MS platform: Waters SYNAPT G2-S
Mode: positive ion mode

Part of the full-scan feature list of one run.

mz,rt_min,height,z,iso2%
179.143,4.68,5.7e2,-,-
313.109,4.68,5.4e2,-,-
163.075,4.74,2.5e3,-,-
159.957,4.74,1.1e3,-,-
377.160,4.74,4.2e2,-,-
113.964,4.82,2.5e3,-,-
195.912,4.82,2.0e3,-,-
137.096,4.82,1.8e3,-,-
486.232,4.82,1.7e3,-,-
409.182,4.82,1.4e3,-,-
144.992,4.82,1.1e3,-,-
141.959,4.82,9.3e2,-,-
374.252,4.82,8.1e2,-,-
112.956,4.82,8.0e2,-,-
191.143,4.82,7.2e2,-,-
158.962,4.82,7.2e2,-,-
151.922,4.82,6.0e2,-,-
401.177,4.82,5.8e2,-,-
130.967,4.82,5.7e2,-,-
525.233,4.82,4.1e2,-,-
167.917,4.82,4.0e2,-,-
201.956,4.82,4.0e2,-,-
187.127,4.82,3.7e2,-,-
433.143,4.82,3.6e2,-,-
139.112,4.82,3.1e2,-,-
223.169,4.88,3.7e3,-,-
137.988,4.88,2.8e3,-,-
281.172,4.88,2.5e3,-,-
371.203,4.88,2.4e3,-,-
125.986,4.88,1.4e3,-,-
190.933,4.88,1.4e3,-,-
126.972,4.88,8.5e2,-,-
201.092,4.88,8.0e2,-,-
268.910,4.88,7.8e2,-,-
479.187,4.88,7.5e2,-,-
205.159,4.88,7.3e2,-,-
142.966,4.88,7.0e2,-,-
218.928,4.88,6.4e2,-,-
117.935,4.88,6.1e2,-,-
473.169,4.88,5.5e2,-,-
187.147,4.88,5.4e2,-,-
116.975,4.88,5.0e2,-,-
236.938,4.88,4.5e2,-,-
220.111,4.88,3.2e2,-,-
149.096,4.96,3.4e3,-,-
203.143,4.96,3.0e3,-,-
229.122,4.96,2.7e3,-,-
385.146,4.96,2.6e3,-,-
137.060,4.96,2.6e3,-,-
123.081,4.96,2.5e3,-,-
121.101,4.96,2.4e3,-,-
163.112,4.96,2.4e3,-,-
173.097,4.96,2.0e3,-,-
203.107,4.96,1.7e3,-,-
167.107,4.96,1.7e3,-,-
411.235,4.96,1.6e3,-,-
471.183,4.96,1.6e3,-,-
476.247,4.96,1.3e3,-,-
223.065,4.96,8.0e2,-,-
185.116,4.96,7.1e2,-,-
477.171,4.96,6.8e2,-,-
330.180,4.96,6.2e2,-,-
321.129,4.96,4.4e2,-,-
125.059,4.96,2.7e2,-,-
372.237,5.01,2.3e3,1,-
115.965,5.01,7.0e2,-,-
351.215,5.01,4.7e2,-,-
431.188,5.07,1.0e3,-,-
279.094,5.07,1.0e3,-,-
467.185,5.07,9.7e2,-,-
469.169,5.07,7.1e2,-,-
283.165,5.15,2.5e3,-,-
299.199,5.15,1.8e3,-,-
305.148,5.15,1.6e3,-,-
383.131,5.15,1.5e3,-,-
301.078,5.15,1.5e3,-,-
233.079,5.15,1.1e3,-,-
191.941,5.15,5.5e2,-,-
114.971,5.15,5.4e2,-,-
344.150,5.21,3.5e3,-,-
180.102,5.21,2.0e3,-,-
358.167,5.21,1.5e3,-,-
239.059,5.29,2.0e3,-,-
147.080,5.29,1.9e3,-,-
215.145,5.29,1.1e3,-,-
162.022,5.29,5.6e2,-,-
277.108,5.29,5.2e2,-,-
192.949,5.29,2.9e2,-,-
165.091,5.35,3.7e3,-,-
137.060,5.35,2.6e3,-,-
305.101,5.35,1.8e3,-,-
182.058,5.35,3.8e2,-,-
440.167,5.43,4.1e3,-,-
253.142,5.43,3.4e3,-,-
205.122,5.43,3.4e3,-,-
335.147,5.43,2.7e3,-,-
169.122,5.43,2.5e3,-,-
397.182,5.43,2.1e3,-,-
189.090,5.43,1.9e3,-,-
153.022,5.43,9.3e2,-,-
161.059,5.43,7.6e2,-,-
209.939,5.43,6.4e2,-,-
137.096,5.48,3.6e3,-,-
426.144,5.48,1.0e3,-,-
159.080,5.48,6.2e2,-,-
313.132,5.48,5.6e2,-,-
153.068,5.48,5.2e2,-,-
239.089,5.48,2.6e2,-,-
401.177,5.54,3.8e3,-,-
225.147,5.54,2.0e3,-,-
399.163,5.62,2.2e3,-,-
166.085,5.62,9.4e2,-,-
385.183,5.68,3.5e3,-,-
125.096,5.76,3.8e3,-,-
207.101,5.76,3.4e3,-,-
308.148,5.76,1.9e3,-,-
301.074,5.76,1.1e3,-,-
317.146,5.76,9.0e2,-,-
173.078,5.76,8.2e2,-,-
431.187,5.82,4.0e3,-,-
387.161,5.82,3.9e3,-,-
203.107,5.82,3.7e3,-,-
358.167,5.82,2.7e3,-,-
414.247,5.82,2.1e3,-,-
231.100,5.82,1.7e3,-,-
415.157,5.82,1.6e3,-,-
296.150,5.82,1.2e3,-,-
467.152,5.82,9.9e2,-,-
239.179,5.90,4.0e3,-,-
471.219,5.90,3.3e3,-,-
279.121,5.90,2.8e3,-,-
371.202,5.90,2.5e3,-,-
272.209,5.90,2.2e3,-,-
367.172,5.90,1.7e3,-,-
211.133,5.90,1.4e3,-,-
236.166,5.90,1.4e3,-,-
245.117,5.90,1.3e3,-,-
165.127,5.90,1.2e3,-,-
139.988,5.90,1.2e3,-,-
349.126,5.90,6.6e2,-,-
225.109,5.96,2.1e3,-,-
199.112,5.96,1.7e3,-,-
341.193,5.96,1.5e3,-,-
449.140,5.96,1.4e3,-,-
223.132,5.96,1.1e3,-,-
443.186,5.96,1.1e3,-,-
469.167,6.02,2.6e3,-,-
322.168,6.02,2.0e3,-,-
159.081,6.02,2.0e3,-,-
121.065,6.10,3.3e3,-,-
471.158,6.10,3.1e3,-,-
163.075,6.10,3.0e3,-,-
117.070,6.10,3.0e3,-,-
397.182,6.10,2.7e3,-,-
107.049,6.10,1.2e3,-,-
236.080,6.10,1.1e3,-,-
273.110,6.16,4.1e3,-,-
322.200,6.16,3.6e3,-,-
478.263,6.16,2.9e3,-,-
439.156,6.16,1.5e3,-,-
289.105,6.16,1.1e3,-,-
281.136,6.24,3.8e3,-,-
185.132,6.24,3.7e3,-,-
499.213,6.24,3.3e3,-,-
360.183,6.24,3.1e3,-,-
157.101,6.24,2.2e3,-,-
155.086,6.24,2.1e3,-,-
251.179,6.24,2.0e3,-,-
165.070,6.24,2.0e3,-,-
183.117,6.24,1.9e3,-,-
225.164,6.24,1.6e3,-,-
197.132,6.24,1.5e3,-,-
181.102,6.24,8.8e2,-,-
167.086,6.30,3.3e3,-,-
323.146,6.30,2.9e3,-,-
141.070,6.30,2.4e3,-,-
415.192,6.39,4.0e3,-,-
335.146,6.39,4.0e3,-,-
412.164,6.39,4.0e3,-,-
327.177,6.39,4.0e3,-,-
249.185,6.39,3.8e3,-,-
193.122,6.39,3.7e3,-,-
525.229,6.39,3.5e3,-,-
325.161,6.39,3.1e3,-,-
531.270,6.39,2.9e3,-,-
429.172,6.39,2.9e3,-,-
195.138,6.39,2.8e3,-,-
397.146,6.39,2.8e3,-,-
143.086,6.39,2.7e3,-,-
427.230,6.39,2.2e3,-,-
425.214,6.39,2.2e3,-,-
551.243,6.39,2.0e3,-,-
366.195,6.39,1.8e3,-,-
423.198,6.39,1.7e3,-,-
255.175,6.39,1.7e3,-,-
283.151,6.39,1.6e3,-,-
399.199,6.45,4.1e3,-,-
177.164,6.45,4.0e3,-,-
527.243,6.45,4.0e3,-,-
305.173,6.45,3.6e3,-,-
175.112,6.45,3.2e3,-,-
259.131,6.45,2.9e3,-,-
380.252,6.45,2.8e3,-,-
207.138,6.45,2.2e3,-,-
231.174,6.45,2.1e3,-,-
293.210,6.45,2.0e3,-,-
497.198,6.45,1.9e3,-,-
409.183,6.45,1.6e3,-,-
251.163,6.45,1.5e3,-,-
451.229,6.45,1.4e3,-,-
301.180,6.51,4.0e3,-,-
197.080,6.51,4.0e3,-,-
215.106,6.51,4.0e3,-,-
335.220,6.51,3.7e3,-,-
246.153,6.51,3.5e3,-,-
129.069,6.51,3.4e3,-,-
229.124,6.51,3.3e3,-,-
324.216,6.51,3.2e3,-,-
187.112,6.51,3.2e3,-,-
189.127,6.51,3.1e3,-,-
275.125,6.51,3.0e3,-,-
249.148,6.51,2.9e3,-,-
205.122,6.51,2.7e3,-,-
173.096,6.51,2.3e3,-,-
425.177,6.51,2.3e3,-,-
169.101,6.51,2.3e3,-,-
301.155,6.51,2.3e3,-,-
317.174,6.51,1.8e3,-,-
317.136,6.51,1.8e3,-,-
191.143,6.51,1.7e3,-,-
203.107,6.51,1.5e3,-,-
133.065,6.51,1.4e3,-,-
233.154,6.59,2.9e3,-,-
177.091,6.59,2.8e3,-,-
243.137,6.59,2.8e3,-,-
114.066,6.59,2.6e3,-,-
229.158,6.59,2.4e3,-,-
163.112,6.59,2.4e3,-,-
411.199,6.59,2.3e3,-,-
293.173,6.59,2.2e3,-,-
301.141,6.59,1.9e3,-,-
215.143,6.59,1.8e3,-,-
227.142,6.59,1.6e3,-,-
303.157,6.65,3.8e3,-,-
275.163,6.65,3.5e3,-,-
325.199,6.65,3.2e3,-,-
217.159,6.65,3.2e3,-,-
403.208,6.65,2.9e3,-,-
389.193,6.65,2.8e3,-,-
393.188,6.65,2.7e3,-,-
295.226,6.65,2.6e3,-,-
291.157,6.65,2.5e3,-,-
467.189,6.65,2.4e3,-,-
397.219,6.65,2.3e3,-,-
405.188,6.65,2.1e3,-,-
369.224,6.65,1.8e3,-,-
217.032,6.65,1.8e3,-,-
348.186,6.65,1.7e3,-,-
193.159,6.65,1.6e3,-,-
439.229,6.65,1.5e3,-,-
428.278,6.73,4.1e3,-,-
235.169,6.73,4.1e3,-,-
512.253,6.73,3.9e3,-,-
351.177,6.73,3.7e3,-,-
118.065,6.73,3.6e3,-,-
289.179,6.73,3.6e3,-,-
361.162,6.73,2.5e3,-,-
261.185,6.73,2.3e3,-,-
259.205,6.73,2.0e3,-,-
447.240,6.73,2.0e3,-,-
165.127,6.73,1.3e3,-,-
318.172,6.79,4.1e3,-,-
227.180,6.79,3.1e3,-,-
177.127,6.79,3.1e3,-,-
333.168,6.79,3.1e3,-,-
213.164,6.79,3.1e3,-,-
128.062,6.79,2.9e3,-,-
241.194,6.79,2.8e3,-,-
495.218,6.79,2.0e3,-,-
211.148,6.79,1.9e3,-,-
287.163,6.79,1.8e3,-,-
243.174,6.79,1.2e3,-,-
527.280,6.79,1.2e3,-,-
433.254,6.87,4.0e3,-,-
171.117,6.87,3.7e3,-,-
379.209,6.87,3.5e3,-,-
149.133,6.87,3.4e3,-,-
355.209,6.87,3.4e3,-,-
341.193,6.87,3.3e3,-,-
465.208,6.87,3.2e3,-,-
335.183,6.87,3.2e3,-,-
477.243,6.87,3.1e3,-,-
376.214,6.87,3.0e3,-,-
537.264,6.87,2.8e3,-,-
433.218,6.87,2.6e3,-,-
381.224,6.87,2.5e3,-,-
337.198,6.87,2.4e3,-,-
307.151,6.87,2.4e3,-,-
539.279,6.87,2.3e3,-,-
423.233,6.87,2.1e3,-,-
421.219,6.87,2.0e3,-,-
359.220,6.87,1.4e3,-,-
353.229,6.93,4.0e3,-,-
455.224,6.93,3.9e3,-,-
439.265,6.93,3.8e3,-,-
319.151,6.93,3.7e3,-,-
430.313,6.93,3.7e3,-,-
375.177,6.93,3.6e3,-,-
377.193,6.93,3.5e3,-,-
375.214,6.93,3.4e3,-,-
417.224,6.93,3.4e3,-,-
405.224,6.93,2.9e3,-,-
407.240,6.93,2.9e3,-,-
421.255,6.93,2.6e3,-,-
479.261,6.93,2.3e3,-,-
461.247,6.93,1.9e3,-,-
365.230,6.93,1.8e3,-,-
451.264,6.93,1.8e3,-,-
321.204,6.93,1.6e3,-,-
403.245,6.93,1.3e3,-,-
435.235,6.99,4.1e3,1,-
467.261,6.99,2.7e3,-,-
263.200,6.99,2.6e3,-,-
453.245,6.99,2.5e3,-,-
507.217,6.99,2.4e3,-,-
563.279,6.99,2.4e3,-,-
461.251,6.99,2.3e3,-,-
493.205,6.99,1.1e3,-,-
523.246,6.99,1.1e3,-,-
271.169,7.07,2.7e3,-,-
523.286,7.07,2.2e3,-,-
413.265,7.07,2.2e3,-,-
331.189,7.07,2.1e3,-,-
481.276,7.07,1.5e3,-,-
475.266,7.07,1.5e3,-,-
467.223,7.13,3.4e3,-,-
429.300,7.13,3.2e3,-,-
533.310,7.13,2.9e3,-,-
457.239,7.13,1.6e3,-,-
538.267,7.13,9.1e2,-,-
525.302,7.13,6.7e2,-,-
481.239,7.22,2.0e3,-,-
445.255,7.22,1.9e3,-,-
217.195,7.22,1.3e3,-,-
491.259,7.22,8.0e2,-,-
465.281,7.27,2.9e3,1,-
191.179,7.27,2.6e3,-,-
267.194,7.27,2.4e3,-,-
261.221,7.27,2.2e3,-,-
401.229,7.27,1.8e3,-,-
243.210,7.27,1.6e3,-,-
383.168,7.27,1.5e3,-,-
491.222,7.27,1.1e3,-,-
297.184,7.27,1.1e3,-,-
345.243,7.27,9.2e2,-,-
422.258,7.27,5.9e2,-,-
301.139,7.27,5.8e2,-,-
319.189,7.35,3.5e3,-,-
371.257,7.35,3.1e3,-,-
271.188,7.35,2.7e3,-,-
493.240,7.35,1.7e3,-,-
209.153,7.35,1.4e3,-,-
413.216,7.35,1.0e3,-,-
555.275,7.35,9.6e2,-,-
363.252,7.35,9.2e2,-,-
487.263,7.35,7.7e2,-,-
509.270,7.35,7.4e2,-,-
315.231,7.35,4.8e2,-,-
315.195,7.41,3.6e3,-,-
203.179,7.41,3.1e3,-,-
517.238,7.41,2.6e3,-,-
489.281,7.41,7.8e2,-,-
467.297,7.47,1.2e3,-,-
381.313,7.47,1.2e3,-,-
507.255,7.47,1.0e3,-,-
507.291,7.47,7.4e2,-,-
245.226,7.47,6.0e2,-,-
509.306,7.47,6.0e2,-,-
439.197,7.47,5.4e2,-,-
283.204,7.47,4.4e2,-,-
144.992,7.47,4.3e2,-,-
205.122,7.55,4.1e3,-,-
493.275,7.55,2.6e3,-,-
139.988,7.55,2.4e3,-,-
537.303,7.55,2.1e3,-,-
140.068,7.55,1.4e3,-,-
285.146,7.55,1.3e3,-,-
493.313,7.55,7.3e2,-,-
194.118,7.55,6.7e2,-,-
495.290,7.55,6.6e2,-,-
385.180,7.55,4.8e2,-,-
125.986,7.55,4.7e2,-,-
294.174,7.55,3.6e2,-,-
447.270,7.61,1.9e3,-,-
497.234,7.61,1.3e3,-,-
505.275,7.61,1.1e3,-,-
449.286,7.61,1.0e3,-,-
517.311,7.61,7.1e2,-,-
519.326,7.61,5.9e2,-,-
433.177,7.61,4.4e2,-,-
